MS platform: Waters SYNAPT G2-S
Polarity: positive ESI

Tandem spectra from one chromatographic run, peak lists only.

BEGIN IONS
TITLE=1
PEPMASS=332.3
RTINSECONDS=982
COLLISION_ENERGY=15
81.1 7
91.1 23
105.0 15
117.0 8
119.0 5
120.9 5
123.0 34
124.0 10
131.0 6
135.0 4
138.9 52
139.9 11
141.0 7
147.0 10
149.0 7
157.0 25
163.0 7
165.0 25
167.0 5
171.0 6
201.0 5
203.0 24
217.0 5
219.0 25
220.0 10
221.0 11
222.0 6
240.3 78
240.4 5
241.3 16
241.3 7
242.3 5
261.1 19
262.1 11
293.3 4
332.3 100
END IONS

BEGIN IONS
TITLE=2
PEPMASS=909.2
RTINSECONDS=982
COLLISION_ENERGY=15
73.0 39
147.1 33
207.0 47
209.0 12
221.1 55
221.1 13
222.1 27
223.1 25
267.0 18
268.0 13
281.0 11
281.0 48
282.0 38
283.0 16
283.0 20
341.0 61
342.0 25
342.0 50
343.0 35
344.0 12
355.1 61
355.1 14
356.0 14
356.1 51
357.1 42
358.0 14
401.0 11
404.0 13
421.9 11
429.1 74
430.1 19
430.1 60
431.1 78
432.1 41
505.1 11
909.2 100
END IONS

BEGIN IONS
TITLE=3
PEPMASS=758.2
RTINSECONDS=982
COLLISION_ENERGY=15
68.0 11
73.0 12
139.9 8
147.1 34
149.0 14
152.7 9
161.6 12
207.0 21
221.1 30
267.0 19
269.6 9
281.0 13
281.0 100
282.0 31
283.0 15
291.0 9
302.5 10
323.6 9
327.0 28
328.0 12
341.0 52
342.0 8
343.0 21
355.1 17
361.7 8
389.7 9
415.0 50
416.0 15
417.0 12
429.1 26
470.6 15
503.1 27
506.1 11
530.3 11
567.5 13
758.2 26
END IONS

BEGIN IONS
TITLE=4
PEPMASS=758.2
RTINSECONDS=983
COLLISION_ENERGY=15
147.0 11
147.1 8
147.1 23
207.0 24
209.4 5
221.1 48
222.1 5
244.1 6
259.2 7
267.0 11
281.0 100
281.5 6
282.0 46
283.0 8
283.0 9
327.0 6
341.0 44
342.0 26
343.0 16
355.1 8
355.1 7
356.1 6
370.1 8
384.4 5
386.2 6
401.0 6
415.0 24
416.0 7
417.0 8
429.1 16
430.1 9
470.2 8
503.1 32
675.2 6
716.0 9
758.2 16
END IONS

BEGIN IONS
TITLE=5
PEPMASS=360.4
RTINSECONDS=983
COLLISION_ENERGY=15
50.1 44
51.6 77
58.8 55
69.3 47
96.6 44
105.1 33
105.6 30
112.6 60
114.9 28
116.0 48
127.6 74
129.0 34
130.0 56
138.5 39
140.9 40
145.0 28
148.3 41
162.2 35
176.0 33
211.2 35
226.5 59
229.2 52
242.6 47
248.3 54
269.3 37
275.8 31
278.0 43
303.8 49
312.4 55
318.1 37
319.2 70
328.0 35
348.4 73
357.6 31
360.3 100
360.4 44
END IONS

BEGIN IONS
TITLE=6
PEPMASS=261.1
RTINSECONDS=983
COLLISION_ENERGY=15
51.4 37
80.0 100
88.1 54
104.9 38
139.0 80
167.2 25
181.4 61
183.0 44
190.0 32
191.0 46
192.1 34
195.0 32
196.3 27
208.0 34
230.1 37
249.1 44
251.9 29
259.4 54
END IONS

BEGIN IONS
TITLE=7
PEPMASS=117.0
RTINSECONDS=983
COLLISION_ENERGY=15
69.3 100
83.3 85
END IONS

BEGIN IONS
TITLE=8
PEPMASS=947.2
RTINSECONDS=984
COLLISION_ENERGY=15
137.0 41
212.2 27
227.1 33
230.1 34
230.1 27
235.1 34
259.2 31
260.0 27
272.4 26
311.3 27
342.0 34
421.1 46
434.2 43
443.2 31
464.2 27
496.1 50
507.9 39
552.1 43
558.8 76
582.5 100
599.3 27
627.7 46
631.4 40
637.6 36
670.9 29
716.6 30
752.0 29
780.0 33
798.0 53
805.3 61
805.3 53
815.6 84
848.6 49
852.0 39
910.4 63
914.2 40
END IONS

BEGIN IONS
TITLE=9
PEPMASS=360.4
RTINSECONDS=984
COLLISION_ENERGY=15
74.1 22
91.1 47
92.1 15
104.9 16
123.0 17
160.9 27
185.1 24
196.1 23
202.1 16
234.5 14
246.0 28
268.3 30
268.4 28
269.3 15
276.2 22
321.1 17
328.9 15
360.3 25
360.3 41
360.4 100
END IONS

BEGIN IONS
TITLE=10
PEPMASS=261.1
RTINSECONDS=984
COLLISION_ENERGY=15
79.4 68
94.5 50
104.6 100
133.0 84
138.7 47
143.8 71
145.0 58
163.0 66
191.0 39
193.0 50
209.9 50
219.0 53
235.1 42
END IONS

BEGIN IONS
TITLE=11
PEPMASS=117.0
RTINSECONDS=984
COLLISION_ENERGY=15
116.9 100
END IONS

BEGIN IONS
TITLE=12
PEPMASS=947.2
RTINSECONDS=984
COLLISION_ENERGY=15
177.1 15
301.7 19
311.3 27
366.9 100
398.6 29
403.4 42
442.2 24
447.1 22
555.2 39
655.2 14
765.4 14
784.0 51
786.2 39
896.8 78
944.0 54
947.3 20
END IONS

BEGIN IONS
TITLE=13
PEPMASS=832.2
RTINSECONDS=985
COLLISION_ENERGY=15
73.0 19
131.0 4
147.1 25
207.0 13
221.1 42
222.1 15
267.0 35
268.0 4
269.0 4
281.0 64
282.0 14
282.0 4
283.0 5
341.0 20
342.0 5
355.1 100
356.1 29
357.1 25
357.1 7
359.0 7
399.8 4
401.0 6
415.0 9
416.0 5
420.4 7
429.1 21
447.4 6
475.1 4
503.1 5
504.1 5
740.8 7
832.2 33
END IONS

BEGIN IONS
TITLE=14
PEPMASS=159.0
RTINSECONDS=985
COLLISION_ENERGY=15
87.0 39
97.0 100
99.2 61
117.0 69
128.0 50
131.0 42
145.0 39
159.0 83
159.0 78
END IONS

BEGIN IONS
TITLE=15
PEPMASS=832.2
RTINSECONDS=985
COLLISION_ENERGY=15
73.0 9
147.1 22
207.0 21
221.1 63
267.0 34
268.0 7
268.0 7
269.0 7
281.0 57
282.0 24
282.0 7
283.0 10
314.2 4
325.0 6
327.0 5
341.0 26
342.0 7
355.1 100
356.1 13
356.1 12
357.1 30
357.1 10
367.3 5
401.0 5
403.8 5
415.0 5
415.0 9
417.0 5
429.1 6
430.1 6
832.2 40
END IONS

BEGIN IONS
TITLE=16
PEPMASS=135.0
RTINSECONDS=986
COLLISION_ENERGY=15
77.0 100
107.0 79
135.0 74
END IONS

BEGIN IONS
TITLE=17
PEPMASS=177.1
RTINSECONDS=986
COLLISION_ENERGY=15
55.9 42
63.0 42
70.6 63
76.7 35
79.0 57
80.5 34
82.0 23
86.0 36
86.0 27
87.0 20
97.0 39
102.0 19
102.0 33
103.0 28
105.0 78
112.9 51
115.0 45
116.0 27
117.0 100
118.4 30
123.3 54
129.0 49
131.3 42
133.8 30
141.3 39
142.0 27
142.2 28
146.4 28
146.4 28
150.8 41
156.4 34
157.6 42
159.0 74
160.0 25
168.7 49
175.3 36
END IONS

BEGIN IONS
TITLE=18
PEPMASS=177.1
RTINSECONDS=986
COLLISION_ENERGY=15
63.0 24
63.2 19
74.3 40
75.8 17
77.0 100
79.0 90
85.0 21
97.0 18
101.0 18
103.0 17
103.8 17
105.0 90
113.0 29
115.0 29
117.0 35
127.0 35
128.7 24
129.0 18
130.0 25
131.0 31
138.4 19
144.6 20
152.4 19
159.0 19
160.0 24
171.8 25
172.4 26
END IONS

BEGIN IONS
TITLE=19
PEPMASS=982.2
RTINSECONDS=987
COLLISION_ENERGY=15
73.0 6
207.0 24
208.0 14
221.1 51
222.1 19
223.1 19
267.0 8
269.0 6
281.0 100
282.0 26
282.0 29
283.0 13
283.0 15
327.0 14
341.0 46
342.0 35
343.0 20
355.1 40
356.1 19
356.1 8
357.1 17
401.0 6
415.0 17
416.0 8
417.0 7
429.1 47
430.1 6
430.1 15
430.1 13
431.1 39
503.1 22
504.1 19
505.1 11
906.2 7
980.2 8
982.2 52
END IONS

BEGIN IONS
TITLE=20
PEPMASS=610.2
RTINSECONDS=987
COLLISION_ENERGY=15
73.0 14
117.1 13
147.1 21
178.3 11
221.1 9
221.1 27
221.1 18
222.1 16
230.2 6
244.1 8
254.1 9
267.0 100
268.0 10
269.0 18
281.0 40
282.0 32
345.2 7
346.4 8
355.1 90
355.1 11
356.1 41
357.1 24
357.2 6
366.5 13
384.9 7
401.0 12
401.0 8
416.0 7
449.5 10
454.1 7
471.6 12
481.6 9
487.4 6
489.1 9
573.4 10
610.2 13
END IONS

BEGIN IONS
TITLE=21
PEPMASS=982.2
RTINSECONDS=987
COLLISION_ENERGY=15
147.1 19
207.0 33
208.0 8
209.0 6
221.1 59
223.1 10
267.0 17
268.0 5
269.0 5
281.0 100
282.0 39
282.1 5
283.0 36
283.0 11
327.0 13
341.0 8
341.0 42
342.0 41
343.0 19
344.0 6
355.0 10
355.1 57
356.1 17
356.1 27
357.1 15
403.0 7
415.0 22
416.0 7
429.1 38
430.1 18
431.1 33
503.1 16
504.1 13
505.1 11
506.1 5
982.2 78
END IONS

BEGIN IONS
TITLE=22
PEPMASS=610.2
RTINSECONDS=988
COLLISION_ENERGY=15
73.0 25
74.1 7
127.7 12
147.1 23
148.1 11
189.7 6
207.0 10
220.3 17
221.1 38
251.0 9
265.0 8
267.0 71
268.0 12
269.0 20
269.0 12
281.0 34
282.0 12
283.0 6
284.0 7
321.2 20
327.0 24
329.0 13
346.6 69
355.1 100
356.1 21
357.1 8
401.0 6
401.0 7
402.0 8
402.0 18
444.2 10
446.7 7
505.7 6
534.4 6
577.1 6
610.2 6
END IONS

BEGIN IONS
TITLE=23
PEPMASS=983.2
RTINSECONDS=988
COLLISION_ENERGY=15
147.1 28
207.0 16
208.0 11
209.0 19
221.1 50
222.1 26
223.1 9
235.0 11
267.0 21
268.0 11
281.0 100
282.0 52
283.0 47
284.0 13
295.1 14
341.0 51
342.0 23
343.0 21
343.0 30
355.1 58
356.1 24
357.1 23
358.0 10
416.0 14
417.0 11
429.1 27
430.1 44
431.1 35
503.1 16
505.1 10
506.1 14
886.1 11
907.2 12
909.2 11
980.2 13
983.2 74
END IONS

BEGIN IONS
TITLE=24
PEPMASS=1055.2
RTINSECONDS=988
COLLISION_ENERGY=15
73.0 6
146.5 7
147.1 7
148.1 7
207.0 31
221.1 39
222.1 29
222.5 7
223.1 6
239.1 6
267.0 13
281.0 83
282.0 16
282.0 10
283.0 13
288.7 5
289.6 7
327.0 14
341.0 21
343.0 9
355.1 100
356.1 40
357.1 13
401.0 6
415.0 15
429.1 24
430.1 8
431.1 5
479.2 5
503.1 8
504.1 8
622.5 5
829.5 11
1037.2 5
1039.2 5
1055.2 40
END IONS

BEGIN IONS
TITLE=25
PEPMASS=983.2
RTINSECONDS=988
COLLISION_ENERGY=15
73.0 21
147.1 27
207.0 22
209.0 13
221.1 82
223.1 18
223.1 13
267.0 30
269.0 9
281.0 100
282.0 52
283.0 45
283.0 10
295.1 12
327.0 10
341.0 65
342.0 35
343.0 81
344.0 12
355.1 54
356.1 40
357.1 50
358.1 23
415.0 22
416.0 10
417.0 9
429.1 53
430.1 48
431.1 46
431.1 35
432.1 26
504.1 25
505.1 27
632.2 9
983.2 86
983.2 30
END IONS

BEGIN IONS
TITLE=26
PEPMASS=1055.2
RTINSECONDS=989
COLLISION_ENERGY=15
73.0 14
147.1 32
149.0 11
207.0 26
207.0 19
221.1 75
222.1 10
267.0 26
268.0 13
281.0 100
281.0 35
282.0 12
283.0 15
327.0 21
341.0 76
342.0 22
343.0 12
355.1 72
355.1 61
356.1 23
356.1 15
357.1 31
402.0 15
415.0 12
429.1 32
430.1 34
431.1 25
442.2 10
504.1 26
579.1 11
709.8 10
812.9 12
834.5 10
878.1 10
1055.2 18
1055.3 61
END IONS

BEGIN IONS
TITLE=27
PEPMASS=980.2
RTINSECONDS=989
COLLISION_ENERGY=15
73.0 4
147.1 16
207.0 30
221.1 52
222.1 11
223.1 12
267.0 18
281.0 100
282.0 24
283.0 10
295.1 7
327.0 14
341.0 64
342.0 19
343.0 7
355.1 60
356.1 13
357.1 6
415.0 20
416.0 6
429.1 32
429.1 13
430.1 21
431.1 10
503.1 22
504.1 15
980.2 60
END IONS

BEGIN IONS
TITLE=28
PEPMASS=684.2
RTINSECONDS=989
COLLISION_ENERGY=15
50.1 6
73.0 12
147.1 22
207.0 28
221.1 12
221.1 27
222.1 5
223.1 6
249.7 7
267.0 17
281.0 11
282.0 11
283.0 9
296.1 6
317.0 7
325.0 9
341.0 100
342.0 15
343.0 13
355.1 8
355.1 23
356.1 16
401.0 13
402.4 6
424.7 10
429.1 29
430.1 26
431.1 17
432.1 6
433.0 5
452.9 7
472.4 6
475.0 7
510.6 7
558.1 8
684.2 7
END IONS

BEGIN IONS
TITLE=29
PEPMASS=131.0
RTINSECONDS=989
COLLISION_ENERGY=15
99.6 78
121.2 96
122.6 100
END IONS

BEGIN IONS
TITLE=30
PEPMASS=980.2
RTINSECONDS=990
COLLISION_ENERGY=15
73.0 6
147.1 17
207.0 26
221.1 63
222.1 11
223.1 4
267.0 16
281.0 100
282.0 25
283.0 12
295.1 5
327.0 8
341.0 60
342.0 15
342.0 8
343.0 14
355.1 72
356.1 11
356.1 9
357.1 10
401.0 5
415.0 20
416.0 7
429.1 13
429.1 60
430.1 15
431.1 10
475.0 5
503.1 24
504.1 12
505.1 9
980.2 55
END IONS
